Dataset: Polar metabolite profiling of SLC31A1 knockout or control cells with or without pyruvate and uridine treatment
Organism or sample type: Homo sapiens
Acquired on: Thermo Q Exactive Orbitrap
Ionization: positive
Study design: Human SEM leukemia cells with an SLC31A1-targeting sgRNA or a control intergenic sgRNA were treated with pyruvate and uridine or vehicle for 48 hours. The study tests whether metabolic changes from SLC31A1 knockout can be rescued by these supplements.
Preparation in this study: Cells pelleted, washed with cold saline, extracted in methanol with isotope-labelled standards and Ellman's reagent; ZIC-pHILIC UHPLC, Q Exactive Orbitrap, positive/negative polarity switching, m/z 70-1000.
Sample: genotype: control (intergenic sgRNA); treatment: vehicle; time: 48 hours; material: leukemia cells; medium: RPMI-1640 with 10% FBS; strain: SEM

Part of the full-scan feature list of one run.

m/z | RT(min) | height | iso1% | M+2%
166.097 | 10.01 | 7.3e4 | - | -
194.085 | 10.01 | 6.6e4 | - | -
285.071 | 10.01 | 5.9e4 | - | -
309.227 | 10.01 | 5.8e4 | - | -
316.065 | 10.01 | 4.8e4 | - | -
177.066 | 10.01 | 4.7e4 | - | -
127.039 | 10.01 | 4.7e4 | - | -
324.091 | 10.03 | 3.4e5 | 14 | -
129.018 | 10.03 | 2.7e5 | - | -
414.076 | 10.03 | 1.6e5 | - | -
658.025 | 10.03 | 1.5e5 | - | -
224.077 | 10.03 | 1.4e5 | - | -
306.082 | 10.03 | 1.0e5 | - | -
259.092 | 10.03 | 9.3e4 | - | -
371.059 | 10.03 | 9.2e4 | - | -
366.071 | 10.03 | 8.8e4 | - | -
396.112 | 10.03 | 8.6e4 | - | -
165.114 | 10.03 | 7.5e4 | - | -
233.077 | 10.03 | 7.0e4 | - | -
412.107 | 10.03 | 7.0e4 | - | -
473.132 | 10.03 | 6.3e4 | - | -
127.050 | 10.03 | 6.3e4 | - | -
150.055 | 10.03 | 5.7e4 | - | -
290.269 | 10.03 | 5.7e4 | - | -
217.082 | 10.03 | 4.2e4 | - | -
338.108 | 10.03 | 4.2e4 | - | -
444.134 | 10.06 | 2.3e5 | - | -
307.076 | 10.06 | 1.6e5 | - | -
173.056 | 10.06 | 1.3e5 | - | -
241.031 | 10.06 | 9.6e4 | - | -
422.128 | 10.06 | 8.9e4 | - | -
481.099 | 10.06 | 7.8e4 | - | -
216.050 | 10.06 | 7.3e4 | - | -
344.058 | 10.06 | 5.0e4 | - | -
444.078 | 10.06 | 4.8e4 | - | -
190.200 | 10.06 | 4.6e4 | - | -
226.056 | 10.08 | 1.1e5 | - | -
381.042 | 10.08 | 9.6e4 | - | -
318.081 | 10.08 | 7.2e4 | - | -
141.066 | 10.08 | 6.1e4 | - | -
313.052 | 10.08 | 4.7e4 | - | -
291.082 | 10.11 | 3.8e5 | - | -
296.097 | 10.11 | 2.5e5 | - | -
439.019 | 10.11 | 1.2e5 | - | -
319.076 | 10.11 | 1.1e5 | - | -
164.055 | 10.11 | 9.2e4 | - | -
88.112 | 10.11 | 8.7e4 | - | -
425.092 | 10.11 | 7.5e4 | - | -
595.112 | 10.11 | 7.2e4 | - | -
405.100 | 10.11 | 6.0e4 | - | -
374.107 | 10.11 | 5.7e4 | - | -
461.015 | 10.11 | 5.4e4 | - | -
249.045 | 10.13 | 3.9e5 | - | -
248.076 | 10.13 | 3.5e5 | - | -
206.066 | 10.13 | 1.1e5 | - | -
235.092 | 10.13 | 7.9e4 | - | -
187.071 | 10.13 | 5.1e4 | - | -
290.087 | 10.13 | 4.6e4 | - | -
270.059 | 10.13 | 4.4e4 | - | -
246.061 | 10.16 | 1.3e5 | - | -
449.089 | 10.16 | 1.1e5 | - | -
349.053 | 10.16 | 1.0e5 | - | -
244.045 | 10.16 | 7.5e4 | - | -
160.060 | 10.16 | 6.7e4 | - | -
234.077 | 10.16 | 3.8e4 | - | -
184.108 | 10.16 | 3.5e4 | - | -
204.050 | 10.18 | 1.6e5 | - | -
248.124 | 10.18 | 1.1e5 | - | -
277.139 | 10.18 | 9.8e4 | - | -
252.993 | 10.18 | 6.0e4 | - | -
721.502 | 10.18 | 5.4e4 | - | -
363.053 | 10.21 | 2.2e5 | - | -
264.071 | 10.21 | 1.8e5 | - | -
358.097 | 10.21 | 1.8e5 | - | -
209.003 | 10.21 | 1.4e5 | - | -
418.096 | 10.21 | 7.0e4 | - | -
529.082 | 10.21 | 6.5e4 | - | -
113.071 | 10.21 | 3.1e4 | - | -
266.087 | 10.23 | 3.0e5 | - | -
353.107 | 10.23 | 9.9e4 | - | -
236.077 | 10.23 | 9.9e4 | - | -
390.063 | 10.23 | 7.0e4 | - | -
137.046 | 10.23 | 6.8e4 | - | -
250.056 | 10.23 | 5.7e4 | - | -
421.096 | 10.23 | 5.4e4 | - | -
315.070 | 10.23 | 4.8e4 | - | -
416.139 | 10.23 | 4.1e4 | - | -
140.034 | 10.23 | 4.0e4 | - | -
221.077 | 10.26 | 1.9e5 | - | -
401.070 | 10.26 | 1.5e5 | - | -
262.103 | 10.26 | 8.0e4 | - | -
332.060 | 10.26 | 7.7e4 | - | -
140.126 | 10.26 | 6.9e4 | - | -
488.003 | 10.26 | 5.3e4 | - | -
207.062 | 10.26 | 5.2e4 | - | -
150.998 | 10.26 | 5.1e4 | - | -
146.045 | 10.26 | 3.1e4 | - | -
391.086 | 10.29 | 3.6e5 | 16 | -
314.108 | 10.29 | 2.2e5 | - | -
433.094 | 10.29 | 2.1e5 | 18 | -
